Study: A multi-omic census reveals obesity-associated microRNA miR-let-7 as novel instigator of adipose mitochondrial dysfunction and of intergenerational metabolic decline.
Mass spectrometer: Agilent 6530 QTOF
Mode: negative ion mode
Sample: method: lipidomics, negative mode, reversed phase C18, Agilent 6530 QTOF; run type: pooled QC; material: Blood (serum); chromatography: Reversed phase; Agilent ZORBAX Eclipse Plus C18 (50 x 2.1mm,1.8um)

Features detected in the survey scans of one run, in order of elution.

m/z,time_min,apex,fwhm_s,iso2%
422.995,10.99,1.4e3,83,-
241.214,10.99,1.2e3,5,-
217.121,11.00,2.5e3,6,-
478.990,11.01,1.6e3,13,-
423.128,11.01,1.5e3,7,-
948.896,11.01,1.2e3,6,-
373.198,11.01,1.2e3,4,-
472.010,11.01,1.1e3,3,-
469.203,11.01,1.6e3,5,-
489.284,11.01,1.3e3,10,-
155.002,11.02,2.9e3,20,-
155.028,11.02,1.7e3,9,-
529.011,11.02,1.4e3,5,-
171.134,11.02,1.1e3,11,-
704.007,11.03,1.1e3,36,-
240.099,11.04,1.8e3,4,-
142.116,11.04,1.2e3,5,-
769.005,11.04,1.1e3,20,-
182.990,11.04,1.1e3,8,-
547.015,11.05,1.3e3,28,-
181.070,11.05,1.2e3,14,-
471.032,11.06,1.3e3,16,-
238.997,11.06,1.2e3,4,-
949.006,11.06,1.2e3,13,-
225.997,11.06,1.4e3,10,-
421.162,11.07,1.8e3,3,-
301.008,11.07,1.6e3,9,-
635.025,11.07,1.4e3,15,-
489.292,11.07,1.1e3,5,-
130.947,11.07,1.1e3,7,-
1037.012,11.08,1.3e3,30,-
253.033,11.09,2.0e3,6,-
202.033,11.09,1.3e3,5,-
465.012,11.09,1.2e3,4,-
234.977,11.10,1.3e3,25,-
695.006,11.10,2.3e3,224,-
299.142,11.10,1.7e3,5,-
340.123,11.10,1.5e3,23,-
465.016,11.10,1.3e3,10,-
397.226,11.10,1.3e3,34,-
848.985,11.10,1.2e3,64,-
499.167,11.10,1.1e3,13,-
341.111,11.11,2.0e3,50,-
611.013,11.11,1.1e3,13,-
157.086,11.11,1.1e3,3,-
240.096,11.12,1.9e3,8,-
134.047,11.12,1.8e3,88,-
307.999,11.12,1.3e3,16,-
1053.898,11.12,1.2e3,5,-
288.016,11.13,2.1e3,12,-
636.013,11.13,1.2e3,11,-
195.084,11.13,1.2e3,10,-
156.031,11.13,1.1e3,6,-
171.096,11.13,1.1e3,4,-
469.208,11.14,1.6e3,5,-
169.060,11.14,1.2e3,19,-
155.005,11.15,3.1e3,2,-
364.976,11.15,2.3e3,51,-
269.243,11.15,1.6e3,7,-
274.964,11.15,1.4e3,20,-
181.069,11.15,1.4e3,16,-
419.239,11.15,1.1e3,6,-
997.006,11.15,1.1e3,10,-
227.201,11.15,2.0e3,36,-
240.098,11.15,1.8e3,9,-
294.180,11.15,1.5e3,20,-
303.000,11.15,1.1e3,6,-
319.230,11.16,2.6e3,30,-
421.157,11.16,2.5e3,37,-
376.101,11.16,2.4e3,54,-
192.959,11.16,1.1e3,12,-
159.077,11.17,2.5e3,5,-
363.251,11.17,1.6e3,19,-
139.007,11.17,1.1e3,8,-
382.136,11.17,1.1e3,5,-
311.169,11.18,2.9e3,47,-
155.027,11.18,1.6e3,4,-
367.356,11.18,1.5e3,13,-
397.226,11.18,1.4e3,41,-
465.013,11.18,1.2e3,13,-
282.253,11.19,2.3e3,13,-
472.005,11.19,1.4e3,21,-
693.009,11.19,1.1e3,20,-
447.025,11.20,2.2e3,3,-
225.021,11.20,1.6e3,6,-
299.147,11.20,1.5e3,3,-
381.369,11.20,1.4e3,17,-
379.093,11.20,1.2e3,6,-
895.004,11.20,1.1e3,27,-
364.977,11.20,2.2e3,10,-
337.230,11.20,2.2e3,43,-
867.008,11.20,1.9e3,183,-
373.201,11.20,1.2e3,8,-
865.020,11.20,1.1e3,10,-
982.998,11.21,1.9e3,7,-
469.207,11.21,1.6e3,6,-
297.150,11.21,1.3e3,28,-
261.136,11.21,1.2e3,40,-
365.264,11.21,1.2e3,25,-
378.102,11.21,1.1e3,15,-
